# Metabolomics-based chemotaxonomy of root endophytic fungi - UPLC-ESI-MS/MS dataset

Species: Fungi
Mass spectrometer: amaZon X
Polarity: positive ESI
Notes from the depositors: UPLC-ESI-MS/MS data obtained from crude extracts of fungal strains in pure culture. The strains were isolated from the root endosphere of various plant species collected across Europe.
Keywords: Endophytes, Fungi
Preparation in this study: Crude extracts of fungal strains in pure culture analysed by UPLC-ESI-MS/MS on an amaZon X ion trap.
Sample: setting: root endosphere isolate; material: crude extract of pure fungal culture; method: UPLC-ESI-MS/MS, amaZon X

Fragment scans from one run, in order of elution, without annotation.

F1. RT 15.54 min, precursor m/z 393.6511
171.0668 3
173.0554 3
199.0846 12
211.0961 7
213.1598 4
223.1070 3
227.1390 3
237.2449 3
251.1741 6
265.1571 4
267.1627 18
268.1660 100
269.1725 31
270.1931 6
291.1530 5
297.1843 4
309.1710 3
323.1833 4
335.2235 14
349.1819 3
375.4007 4
377.1602 3

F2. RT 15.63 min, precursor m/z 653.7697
271.1890 7
313.1584 32
314.1898 3
329.1672 20
330.2620 2
371.2221 100
372.1789 15

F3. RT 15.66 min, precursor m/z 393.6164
134.1008 10
151.0384 8
199.1051 9
211.0823 12
235.1262 5
249.2209 6
251.1266 7
267.1003 20
268.1628 100
269.1929 33
270.2052 8
283.2032 6
308.1728 13
309.1302 9
323.2329 8
335.2890 9
336.2007 5
347.1817 8
348.2431 5
349.2136 5
375.2487 16
377.3323 6

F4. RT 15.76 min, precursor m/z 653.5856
253.0368 4
255.1171 6
271.1195 8
313.1883 46
314.1263 6
314.9753 4
329.1809 20
330.1462 5
339.0776 5
371.1915 100
372.2171 10
483.2652 10
484.1507 4
485.2816 8
497.2621 5
499.1404 11
512.2522 5
525.1415 5
607.2205 6
634.3708 5
636.3281 5
651.4315 7

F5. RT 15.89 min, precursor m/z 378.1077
143.1290 16
157.0648 29
159.0951 50
171.1132 51
183.0543 13
185.1415 24
197.1440 19
199.1510 20
213.0982 16
225.0736 13
239.1665 12
251.1176 27
252.1737 20
253.1461 100
254.1089 19
255.2305 16
267.2066 12
281.2289 12
283.2158 28
293.2268 57
295.2077 46
309.1996 38

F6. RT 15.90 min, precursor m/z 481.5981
325.2194 18
326.2142 4
355.1936 100
356.1996 21
357.2926 3

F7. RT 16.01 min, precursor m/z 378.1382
155.0656 14
157.0933 61
159.0841 58
171.1251 100
185.1321 16
195.1046 22
197.0947 37
199.0845 13
209.0762 14
223.0886 22
227.1737 16
251.0969 77
252.1086 16
253.1374 45
254.2262 16
269.1935 14
281.1426 12
293.1883 76
294.2970 28
297.1409 13
307.2640 21
309.2252 19

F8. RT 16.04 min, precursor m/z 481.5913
177.1428 4
239.0859 15
283.1222 35
311.1901 4
325.2210 13
326.0767 5
337.2489 5
339.1145 5
355.2069 100
356.2357 18
435.1205 4
436.1228 4
437.1907 5
453.2447 8
459.2707 22
459.7561 6
460.2691 7
462.2882 5
463.2655 5
464.4489 6
465.2680 19
478.9265 3

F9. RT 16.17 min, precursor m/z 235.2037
121.0847 11
131.1139 32
135.1772 10
139.0551 13
144.0654 15
147.0997 48
151.1667 13
157.0613 44
159.0624 98
161.1135 25
165.1319 10
175.0929 81
176.1450 46
179.0888 10
185.1089 56
189.0630 99
191.1143 100
193.0467 32
203.0766 84
205.0505 10
207.1260 46
217.0938 18

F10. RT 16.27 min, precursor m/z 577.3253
232.8347 2
237.1463 15
238.1790 4
253.1111 23
255.1215 3
265.2391 3
295.1510 49
296.1678 6
297.1919 3
325.3117 3
393.0959 4
467.1812 2
535.3553 100
536.3290 24
557.6135 3
558.3823 2
559.3940 4
560.5161 3
575.3630 56

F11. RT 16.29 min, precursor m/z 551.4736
229.0764 33
256.9415 18
260.2708 24
275.2548 16
279.1780 14
295.1605 42
298.3210 52
299.2188 17
323.2450 36
324.1503 14
385.1764 15
425.1158 22
439.2558 18
463.4432 79
464.5162 18
465.2376 25
507.2607 24
509.3261 100
510.3406 28
532.3794 27
534.3298 36
549.3298 36

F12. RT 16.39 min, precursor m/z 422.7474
120.1105 4
134.1200 37
135.0948 5
148.1423 13
194.0631 8
195.0959 13
196.1454 5
252.1948 5
260.2103 8
274.2490 13
288.2570 5
296.2161 13
297.1909 5
308.2039 4
322.2016 11
336.2699 100
337.2303 29
337.4139 5
338.2797 10
350.2904 16
351.2392 7
377.3253 7

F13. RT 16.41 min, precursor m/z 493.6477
223.1384 2
269.1742 12
381.2445 100
382.1911 18
449.3777 3

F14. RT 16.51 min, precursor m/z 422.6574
120.0681 4
134.0580 64
135.1015 8
148.1343 20
162.1479 3
182.0858 3
195.0490 5
196.1086 3
224.1005 4
252.2218 4
296.2225 22
308.3153 4
322.2164 11
329.1547 3
336.2340 100
337.2633 57
338.2519 10
350.2645 7
351.2410 7
365.2647 3
377.0788 5
377.3392 3

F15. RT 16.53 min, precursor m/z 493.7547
171.0916 4
243.1835 4
265.2529 9
269.1151 15
327.0959 4
381.2391 100
382.2310 22
394.1575 4
409.2649 4
432.3035 4
447.1225 4
447.3127 5
449.2723 11
471.3329 10
471.9259 5
472.2588 5
473.2487 4
473.8087 4
474.4412 4
475.2538 8
475.4085 5
484.8030 4

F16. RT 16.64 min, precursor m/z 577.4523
191.1467 4
253.1069 4
262.8969 4
265.2754 7
277.3181 4
292.1480 4
295.1625 6
319.1702 5
393.2045 7
394.1287 6
395.1958 4
433.2093 5
467.2094 4
493.3967 3
535.2964 8
542.5054 4
557.4570 12
558.4000 4
559.3489 8
560.2149 4
561.4211 5
575.3405 100

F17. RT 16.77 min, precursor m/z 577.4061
209.1155 6
251.1463 15
252.1328 5
266.1786 9
341.2095 5
357.3038 6
393.2344 8
394.1532 5
447.2509 5
450.2779 5
494.7115 9
514.3893 7
519.3739 6
525.7102 6
529.9142 5
535.3823 14
539.4172 10
557.4915 14
558.6281 7
560.3788 11
561.2714 10
575.3751 100

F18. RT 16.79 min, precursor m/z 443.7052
209.0205 15
252.1161 15
254.9579 32
261.1501 100
262.1009 10
263.1888 13
266.9800 10
270.9856 11
272.2351 13
315.1331 18
329.1463 18
331.2431 11
347.0222 11
360.0833 15
374.8030 15
398.1985 11
401.1708 14
414.4424 13
415.3431 10
425.2288 46
426.9040 11
427.3329 35

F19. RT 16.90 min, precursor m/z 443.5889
220.1252 14
225.0019 24
261.0382 100
267.1170 17
271.0682 19
275.8095 25
294.1582 22
303.0903 16
306.9053 14
315.1870 26
330.2015 14
331.1176 14
331.3189 12
337.1753 18
385.1931 25
397.2133 28
398.1513 19
399.3087 15
402.7845 14
403.2224 16
425.2033 55
435.2802 13

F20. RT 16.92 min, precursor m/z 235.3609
131.1155 13
133.0635 9
139.0097 11
144.1374 6
147.1031 33
151.0984 11
157.0993 37
159.1065 100
161.0978 21
162.0390 9
165.0807 6
175.1061 52
176.1181 32
179.1232 12
185.0671 56
189.0793 69
191.1454 53
193.0801 19
202.1153 7
203.0374 31
207.0990 21
217.0563 15

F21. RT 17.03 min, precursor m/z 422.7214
120.1167 2
134.1016 6
148.1086 14
162.1457 3
195.1058 6
296.2261 4
322.2142 10
323.2380 4
336.2434 100
337.2435 27
350.2740 10
351.2159 5
364.3124 2
377.1836 5

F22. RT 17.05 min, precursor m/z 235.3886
105.0280 11
119.1276 13
131.1152 10
139.0639 17
144.0647 14
147.0709 24
151.0620 16
157.0875 61
159.1045 100
161.0804 24
165.0956 11
175.1037 72
176.1055 33
179.0443 11
185.0832 62
189.1050 86
191.0887 100
193.1085 24
202.0496 14
203.0456 54
207.0716 26
217.0495 22

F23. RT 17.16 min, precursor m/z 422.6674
134.0986 6
148.1060 9
162.1600 3
195.0919 37
196.1200 3
239.0675 3
296.1966 4
310.1794 3
322.2267 15
323.2322 4
336.2548 100
337.2702 37
350.2766 11
351.2849 6
364.2947 6
365.3318 3
372.7850 3
375.2047 3
377.2235 32
378.0512 3
378.3100 5
405.1641 4

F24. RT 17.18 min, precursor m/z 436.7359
134.0821 36
135.0169 2
148.0703 11
195.0775 11
239.0261 3
296.1969 6
310.2427 7
322.2812 8
336.2662 55
337.2304 27
338.2061 5
350.2801 100
351.2358 30
352.2026 5
364.2177 13
365.3421 8
368.3920 2
391.1296 11
391.4352 3
392.2701 3
415.2718 2
418.4464 3

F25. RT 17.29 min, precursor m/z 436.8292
134.1044 21
135.0199 4
148.1119 13
162.1007 3
195.0958 13
239.1035 7
296.2422 5
310.2383 6
322.2163 4
323.2236 3
336.2692 51
337.2476 20
338.2348 6
350.2713 100
351.2363 23
352.2988 6
364.2603 7
365.2778 8
379.1989 3
391.1755 11
392.3512 4
419.3112 3

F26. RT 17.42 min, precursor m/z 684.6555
268.9686 6
284.9418 5
324.9493 5
325.9454 2
342.8749 2
355.0256 26
356.0834 8
357.0380 5
358.9392 5
359.9360 5
361.6958 2
428.2957 2
429.0585 100
430.0372 39
431.0398 11
666.5854 2

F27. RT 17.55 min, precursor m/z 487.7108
265.2595 20
266.1812 7
305.0747 32
344.1786 7
349.2092 6
403.0317 8
409.7096 7
429.1866 7
440.9149 7
441.2446 11
442.2216 7
444.7987 19
445.2368 100
445.9128 25
446.2829 27
446.6803 7
465.4153 12
465.8211 10
466.2523 11
466.6757 7
469.4556 8
471.2365 10

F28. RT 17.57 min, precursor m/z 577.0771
207.0837 10
209.1338 9
233.0116 5
239.2507 7
247.2293 9
251.1017 22
252.0618 6
265.1509 11
266.1732 5
326.1971 5
337.0921 7
393.2375 15
394.1755 6
493.2102 6
533.2812 7
534.1366 9
535.3159 9
557.5811 7
559.2841 9
560.3206 25
560.5764 8
575.3605 100

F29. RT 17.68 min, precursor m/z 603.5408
191.1541 31
247.2129 35
265.2336 100
321.3793 43
339.3533 100
339.9288 40
396.1890 32
421.1998 29
529.4364 64
539.0234 27
539.3687 34
548.2917 30
557.3408 61
561.3220 50
562.3435 48
571.7094 41
573.0530 32
577.4062 31
578.0226 36
578.6953 33
580.5751 35
592.4603 27

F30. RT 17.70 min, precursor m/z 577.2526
183.0221 11
207.0705 35
209.1208 31
251.1048 100
252.1647 16
264.9908 17
323.3387 20
326.2505 35
392.3082 12
393.1851 12
394.1665 15
461.2564 40
500.7762 12
502.2621 14
530.1704 12
531.1727 23
533.2885 17
550.8964 12
554.5855 17
560.4139 37
566.9926 12
575.3002 72

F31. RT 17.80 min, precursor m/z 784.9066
373.1156 41
487.1780 43
502.3102 45
504.3558 52
518.8354 43
522.3345 98
599.4106 42
663.8369 47
710.2116 41
726.2094 100
727.2421 47
729.4200 52
738.5076 54
742.2836 52
751.8656 47
755.5073 98
756.1158 84
759.8704 80
760.3906 98
762.2917 39
766.6077 41
774.7182 54

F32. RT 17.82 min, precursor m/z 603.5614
229.1334 18
263.2440 33
264.9292 17
265.2104 100
321.2501 29
339.2592 24
347.3802 26
349.1843 18
416.2591 24
437.8982 21
511.5767 20
529.9283 21
565.3265 24
579.5320 30
579.9329 24
583.0012 31
583.6033 23
585.3008 24
586.4602 19
589.1146 19
592.4595 26
593.7419 20

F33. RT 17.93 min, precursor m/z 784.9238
502.1762 56
504.3420 63
522.4266 59
523.2685 35
605.7677 39
706.8658 67
712.5245 57
718.4286 41
719.1473 46
728.4350 47
730.4512 42
738.2805 35
741.2626 37
760.5878 94
762.9319 56
764.3452 61
765.3082 40
766.6140 38
767.4090 40
779.2804 78
779.8497 100
782.1151 41

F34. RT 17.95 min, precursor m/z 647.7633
235.0267 9
273.0534 6
291.0654 14
311.1474 5
329.2103 19
330.1897 3
347.2218 15
348.1819 4
385.1775 28
386.2356 9
403.1655 4
423.2097 4
441.2556 100
442.2547 27
443.2630 4
535.2992 6
536.2938 4
553.0776 4
591.3218 54
592.3943 25
593.4553 4
630.3655 3

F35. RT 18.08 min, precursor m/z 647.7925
189.2144 4
235.0598 14
273.0407 4
291.1252 13
311.1644 5
329.1601 13
347.1343 10
367.0486 4
385.1960 34
386.2455 6
403.1627 4
423.2546 9
441.2674 100
442.2577 15
443.2910 4
535.3688 6
591.3331 38
592.3824 16
593.2115 4
617.5532 4
624.8994 4
630.2706 5

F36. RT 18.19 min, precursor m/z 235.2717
105.1139 10
117.0668 8
119.0812 16
123.0839 9
131.0666 25
133.1336 9
139.0514 14
147.0779 45
157.0821 49
159.1183 100
161.1005 16
165.0257 10
175.1147 71
176.1301 41
179.0630 23
185.1235 57
189.1057 82
191.0892 78
193.0663 27
203.0822 54
207.1850 34
217.0884 26

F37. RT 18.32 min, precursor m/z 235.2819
119.0508 9
131.1084 23
139.0429 14
144.1035 8
147.1225 40
151.0929 9
157.1106 52
159.1128 100
161.0208 15
175.0770 42
176.0851 27
179.1201 8
185.0767 37
189.0560 54
189.9095 8
191.1135 44
193.0628 28
202.0097 9
203.0840 51
205.0767 10
207.0850 20
217.0014 29

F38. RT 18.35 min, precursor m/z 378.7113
157.1041 13
159.1406 10
171.1481 17
197.1349 12
205.0302 9
240.8418 22
251.1681 19
252.1790 30
253.1631 27
257.0172 14
268.9424 57
278.9530 100
279.8640 9
293.2043 26
304.8237 11
320.8610 71
322.0228 25
330.8291 10
332.0869 9
332.8576 53
363.3535 13
376.7026 9

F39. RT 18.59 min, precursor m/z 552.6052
359.8604 12
361.8608 100
362.9111 22
455.2182 12
477.3215 8
490.0152 11
490.5343 15
490.9279 10
491.3001 11
491.8217 23
492.2790 14
492.5004 8
493.0282 18
493.4427 14
493.6895 6
495.0464 10
495.4913 8
521.7735 7
522.8900 9
523.2673 12
523.6799 15
524.0662 7

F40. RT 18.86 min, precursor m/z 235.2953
117.1424 12
119.1346 15
131.0768 21
133.1085 8
139.0581 9
144.0847 13
147.0981 21
151.0500 10
157.0827 61
159.1172 100
161.1308 20
175.1043 50
176.1557 35
179.1272 8
185.0563 36
189.0841 65
191.1137 65
193.0646 17
193.9076 8
203.0614 60
207.0860 30
217.0674 22

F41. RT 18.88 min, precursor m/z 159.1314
101.1051 10
113.0579 19
115.0294 100
126.0217 13
141.9223 55
148.9907 11
149.9168 54

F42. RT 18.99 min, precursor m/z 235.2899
119.1328 19
131.0868 29
141.0219 11
144.0299 18
144.9924 14
147.1252 41
151.0191 13
157.1328 76
159.0802 100
165.0516 20
175.0799 83
176.0979 70
179.1703 13
185.0672 62
189.1124 89
189.9420 21
191.1726 71
193.0988 39
203.0700 73
205.1192 14
207.0255 28
217.0653 30

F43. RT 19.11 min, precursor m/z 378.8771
109.1137 20
145.1081 38
147.0732 23
157.1157 51
159.0636 84
171.1506 55
185.0226 28
195.0591 47
197.1291 25
201.1110 21
225.2183 21
227.1709 20
234.1118 21
251.2240 55
253.1788 64
269.2272 21
283.3225 25
293.1466 40
295.1505 84
309.2103 100
323.2354 25
335.2829 25

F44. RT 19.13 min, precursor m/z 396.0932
189.1295 17
199.1269 22
209.0710 27
226.1153 22
251.1623 34
253.1206 100
269.0886 35
270.2297 24
271.1689 79
293.1536 19
310.2083 17
335.1528 20
337.2761 36
338.2260 31
350.8931 36
363.2999 96
364.2867 46
366.8555 21
376.2612 28
377.4225 32
378.2962 74
379.2604 41

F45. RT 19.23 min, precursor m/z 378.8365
147.1948 21
157.0847 22
159.0913 49
171.0765 56
185.0905 23
187.0258 20
197.1077 31
215.1420 31
239.1505 23
251.0901 32
253.1707 100
254.1293 28
255.2359 22
265.1780 22
269.0746 17
283.1503 30
293.2628 24
295.1509 32
309.2526 60
323.1821 30
336.8977 22
356.7435 36

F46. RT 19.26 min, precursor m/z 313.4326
109.0988 93
111.1152 28
122.1457 19
145.1055 46
197.1470 26
226.0531 45
231.8026 20
235.0845 46
239.1806 100
249.9000 24
257.1980 36
258.3029 31
266.1156 26
267.2009 27
267.9031 28
277.3345 20
282.8655 20
283.8871 25
288.9280 33
293.8699 29
298.0815 41
311.9003 32
